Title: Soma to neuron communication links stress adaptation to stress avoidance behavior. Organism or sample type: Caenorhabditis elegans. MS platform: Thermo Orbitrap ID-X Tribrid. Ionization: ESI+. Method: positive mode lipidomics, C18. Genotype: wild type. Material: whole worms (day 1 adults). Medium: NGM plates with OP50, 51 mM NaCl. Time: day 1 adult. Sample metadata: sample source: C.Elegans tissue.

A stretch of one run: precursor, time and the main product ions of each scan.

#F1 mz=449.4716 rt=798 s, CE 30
strong (>30%): 59.0605 114.1782 54.7162

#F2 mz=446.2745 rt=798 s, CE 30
strong (>30%): 88.1118 340.4786 106.2143 172.1791 211.8916 58.1344 78.4912 57.5041

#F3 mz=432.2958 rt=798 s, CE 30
strong (>30%): 88.1120 258.7193 112.8225 67.6197

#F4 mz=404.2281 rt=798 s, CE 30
strong (>30%): 195.3611 99.0437 136.5737 76.1832 52.4625 73.1364 52.6037 159.0051

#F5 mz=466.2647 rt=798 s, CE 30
strong (>30%): 372.6627 91.3403 202.2377

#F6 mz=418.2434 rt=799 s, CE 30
strong (>30%): 88.1120 270.6594 228.2312 75.0835

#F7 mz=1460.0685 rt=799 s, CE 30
strong (>30%): 589.5190
medium (5-30%): 590.5214
weak (<5%): 384.2524 774.1885 716.3171 427.9037

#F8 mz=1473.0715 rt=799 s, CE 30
strong (>30%): 589.5190 601.5233 602.5195 590.5209
medium (5-30%): 341.3041 1190.6309 314.7381

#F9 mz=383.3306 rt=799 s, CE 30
strong (>30%): 383.3309 65.6270
medium (5-30%): 62.4243 325.1073 51.4005

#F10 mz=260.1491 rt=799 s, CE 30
strong (>30%): 111.6762 66.0923 165.0929

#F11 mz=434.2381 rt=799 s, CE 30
strong (>30%): 88.1120 66.9241 64.0351 226.8004 53.9004 324.3342 138.9636 97.1003

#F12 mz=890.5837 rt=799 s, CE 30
strong (>30%): 146.9816 808.5883 625.5188 749.5095 603.5358 184.0739
medium (5-30%): 498.8430 767.5197 330.7155 317.1293

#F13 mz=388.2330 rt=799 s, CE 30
strong (>30%): 88.1120 99.3252 315.7097 96.3226 221.4422 67.3825 162.0045

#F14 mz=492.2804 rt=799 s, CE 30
strong (>30%): 102.1272 448.2237 140.0393 171.0551

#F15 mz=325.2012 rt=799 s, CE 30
strong (>30%): 69.5829 101.5082 151.1666 93.6242

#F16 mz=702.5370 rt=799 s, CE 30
strong (>30%): 133.0862 89.0595 335.0045 169.0977 142.9337 164.0177 164.1467

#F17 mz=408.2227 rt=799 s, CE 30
strong (>30%): 63.0877 97.8449 381.5323 53.4900 180.6756 91.5298

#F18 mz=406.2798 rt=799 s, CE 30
strong (>30%): 97.0645 102.0466 86.9163 398.1326 77.9042 115.0907

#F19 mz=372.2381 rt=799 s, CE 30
strong (>30%): 88.1120 210.3972 117.8873

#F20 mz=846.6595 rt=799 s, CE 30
strong (>30%): 184.0730 146.9822 185.0755
medium (5-30%): 664.5296 737.9744 486.3422 143.0981

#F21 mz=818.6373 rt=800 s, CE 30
strong (>30%): 184.0731
medium (5-30%): 760.5856 322.1236 590.5194 376.1434 280.2208 456.5252

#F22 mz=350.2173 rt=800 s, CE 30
strong (>30%): 51.3042 52.1938 58.7614

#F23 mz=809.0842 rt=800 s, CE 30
strong (>30%): 146.9816 625.5164
medium (5-30%): 749.5080 603.5345 626.5200 86.0963 750.5113 604.5361
weak (<5%): 467.2542 184.0725 265.2518 95.0851 135.1163 97.1011

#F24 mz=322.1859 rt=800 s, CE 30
strong (>30%): 142.7543 95.5155 108.2416 105.6258 132.7716

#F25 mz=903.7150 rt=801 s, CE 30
strong (>30%): 184.0731
medium (5-30%): 504.3488 301.0133 300.0143
weak (<5%): 184.0525 172.1440 523.2273 415.3532 432.1956 120.1481

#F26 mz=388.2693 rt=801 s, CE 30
strong (>30%): 88.1120 262.7696 285.1966
medium (5-30%): 125.0994

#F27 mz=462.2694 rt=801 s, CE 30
strong (>30%): 52.5926 204.2828 131.6785 54.8537 275.1381 53.4801

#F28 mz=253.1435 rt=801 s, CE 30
strong (>30%): 83.7498 88.6751 78.3992 52.0714 68.0106 199.1796

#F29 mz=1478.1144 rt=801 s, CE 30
strong (>30%): 184.0733
medium (5-30%): 786.5941 184.0527 179.9732 185.0760
weak (<5%): 361.1492 697.8813

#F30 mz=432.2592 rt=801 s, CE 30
strong (>30%): 88.1120 98.5510 82.3502 95.9862 87.4824 54.0666 70.1178

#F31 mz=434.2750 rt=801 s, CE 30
strong (>30%): 88.1122 61.1375 52.2130 69.1242 60.5778 137.7387

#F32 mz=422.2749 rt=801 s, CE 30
strong (>30%): 69.0109 336.3416 66.0548 280.7283

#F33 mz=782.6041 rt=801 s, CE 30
strong (>30%): 184.0730 146.9814
medium (5-30%): 599.4987 86.0962 577.5152 723.4957
weak (<5%): 713.0105 260.8133

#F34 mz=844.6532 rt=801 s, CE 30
strong (>30%): 184.0732
medium (5-30%): 786.5986

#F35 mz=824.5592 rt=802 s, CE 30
strong (>30%): 184.0732

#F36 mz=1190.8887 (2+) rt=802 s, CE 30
strong (>30%): 184.0738 808.5851 517.1149 1321.6045 830.8893 267.2225 714.1385 540.4280

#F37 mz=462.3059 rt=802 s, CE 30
strong (>30%): 88.1117 99.0430 67.8906 296.0641 162.0412 351.0041

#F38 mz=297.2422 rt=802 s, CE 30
strong (>30%): 171.9175 72.9888 215.2032 72.0067

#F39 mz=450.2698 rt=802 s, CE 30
strong (>30%): 88.1120 141.0684 59.0605 58.8481 193.3292 110.5962 80.7962

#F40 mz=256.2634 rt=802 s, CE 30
strong (>30%): 256.2632
medium (5-30%): 102.5484 70.7467 56.7158 75.3528

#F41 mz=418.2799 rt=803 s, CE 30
strong (>30%): 88.1119 99.0435 59.0604 327.4068

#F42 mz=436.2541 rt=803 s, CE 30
strong (>30%): 149.0233
medium (5-30%): 192.6695 92.3270 375.4362 203.1665 433.5354

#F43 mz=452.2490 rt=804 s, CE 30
strong (>30%): 239.1487 89.0596 212.6437 243.4301 393.9496 69.3183 107.6611

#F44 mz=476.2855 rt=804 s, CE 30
strong (>30%): 88.1117 56.0339 101.8840 164.9496

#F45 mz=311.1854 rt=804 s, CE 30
strong (>30%): 138.7920 141.1663 172.8379 304.4929 89.4146 61.8444 50.4407 255.0586

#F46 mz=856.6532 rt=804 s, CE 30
strong (>30%): 184.0735
medium (5-30%): 310.0580 124.7506

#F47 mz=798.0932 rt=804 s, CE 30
strong (>30%): 184.0731
weak (<5%): 86.0961

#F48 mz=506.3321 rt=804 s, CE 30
strong (>30%): 88.1121 234.8104 81.0969 308.9334

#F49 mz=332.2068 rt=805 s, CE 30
strong (>30%): 88.1116 292.0818 87.0899 68.8861

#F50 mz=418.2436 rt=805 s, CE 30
strong (>30%): 88.1126 86.5532 133.4628 61.9315 54.8642

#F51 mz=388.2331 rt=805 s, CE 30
strong (>30%): 88.1118
medium (5-30%): 141.9937 120.9808 150.1327

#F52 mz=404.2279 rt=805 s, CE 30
strong (>30%): 88.1120 59.0603 80.9484 97.0646 121.1027
medium (5-30%): 50.9379

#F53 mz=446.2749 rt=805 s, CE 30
strong (>30%): 88.1122 102.1272 257.2138 424.2398 332.4012

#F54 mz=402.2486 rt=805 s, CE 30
strong (>30%): 88.1121 322.9310 102.1278 111.0781

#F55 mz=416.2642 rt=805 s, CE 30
strong (>30%): 88.1119 65.4162 59.2949 114.2108

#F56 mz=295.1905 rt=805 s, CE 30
strong (>30%): 64.1623

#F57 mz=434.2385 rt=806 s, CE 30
strong (>30%): 88.1117 282.7672 74.0963 97.0649

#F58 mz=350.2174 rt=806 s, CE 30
strong (>30%): 204.8283 190.9906 97.0647 347.2536

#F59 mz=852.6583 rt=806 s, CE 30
strong (>30%): 184.0732
medium (5-30%): 615.9643 133.0443 667.1802 418.6828 269.9259 520.8848

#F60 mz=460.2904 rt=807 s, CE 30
strong (>30%): 159.0646 102.1273 119.0857 59.0605 88.1123 383.3172 162.1318 239.7804 431.9144 207.7950
